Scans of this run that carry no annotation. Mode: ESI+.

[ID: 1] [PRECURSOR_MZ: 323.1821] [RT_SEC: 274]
m/z	intensità
279.0947	1000
143.0175	224
201.0452	133
98.9694	56
158.9941	24

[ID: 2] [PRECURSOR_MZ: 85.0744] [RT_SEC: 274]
m/z	intensità
85.0744	1000
68.0490	478
41.0400	124
43.0312	76

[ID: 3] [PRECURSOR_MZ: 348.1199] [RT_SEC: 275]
m/z	intensità
167.0826	1000
98.9866	596
176.9923	332
228.0303	302
106.0526	51

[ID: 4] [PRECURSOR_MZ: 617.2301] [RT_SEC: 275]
m/z	intensità
441.1993	1000
265.1478	410
291.1388	358
177.0558	298
441.1641	235
348.2132	105
289.1227	48

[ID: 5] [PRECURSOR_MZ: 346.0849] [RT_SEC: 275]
m/z	intensità
98.9841	1000
282.0693	358
329.1091	310
328.0675	309
130.0867	146
85.0249	118
97.0250	84
149.0227	52

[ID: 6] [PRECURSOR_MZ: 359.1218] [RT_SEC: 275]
m/z	intensità
359.1269	1000
239.1048	167
222.0695	121
221.0887	120
341.1121	75
98.9809	20

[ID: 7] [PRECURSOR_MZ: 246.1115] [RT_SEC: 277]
m/z	intensità
84.0815	1000
228.1240	249
156.1040	142
85.0309	117
69.0358	89
126.0957	46
73.0270	44
84.9926	38
70.0656	35
155.0972	34
143.0359	33
118.0889	30
103.0027	14
126.0481	12

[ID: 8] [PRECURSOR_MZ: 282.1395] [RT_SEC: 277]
m/z	intensità
60.0549	1000
150.0760	895
266.0304	334
123.0922	114
59.0634	90
43.0269	48

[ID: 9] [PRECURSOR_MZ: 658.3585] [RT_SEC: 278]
m/z	intensità
618.3859	1000
464.3123	195
446.3089	106
442.3376	63
464.3236	43
482.3460	22
482.3645	22

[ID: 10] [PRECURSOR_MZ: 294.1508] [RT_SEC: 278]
m/z	intensità
258.1492	1000
234.1256	346
212.1264	330
230.1431	258
276.1446	141
46.0634	115
69.0323	94
86.0983	52

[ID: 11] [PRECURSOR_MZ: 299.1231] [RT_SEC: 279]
m/z	intensità
179.0778	1000
283.0456	588
267.0219	516
263.1072	146
281.0560	120
137.0685	84
100.0380	72
61.0386	70
152.0408	66
83.0883	65
97.0215	53
60.0441	42
51.0210	26
73.0455	15

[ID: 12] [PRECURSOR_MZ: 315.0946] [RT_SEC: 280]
m/z	intensità
282.0512	1000
281.0545	107
266.0256	104
176.8741	71
300.0522	21
266.0160	20
249.9795	20
246.1360	19
208.0283	18

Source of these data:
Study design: Metabolites in vinegar were profiled by UPLC-QTOF-MS.
Preparation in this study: UPLC-QTOF-MS of vinegar, positive mode.
Sample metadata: method: positive mode UPLC-QTOF; run type: pooled QC
Dataset: Analysis of metabolites in vinegar using UPLC-Qtof-MS
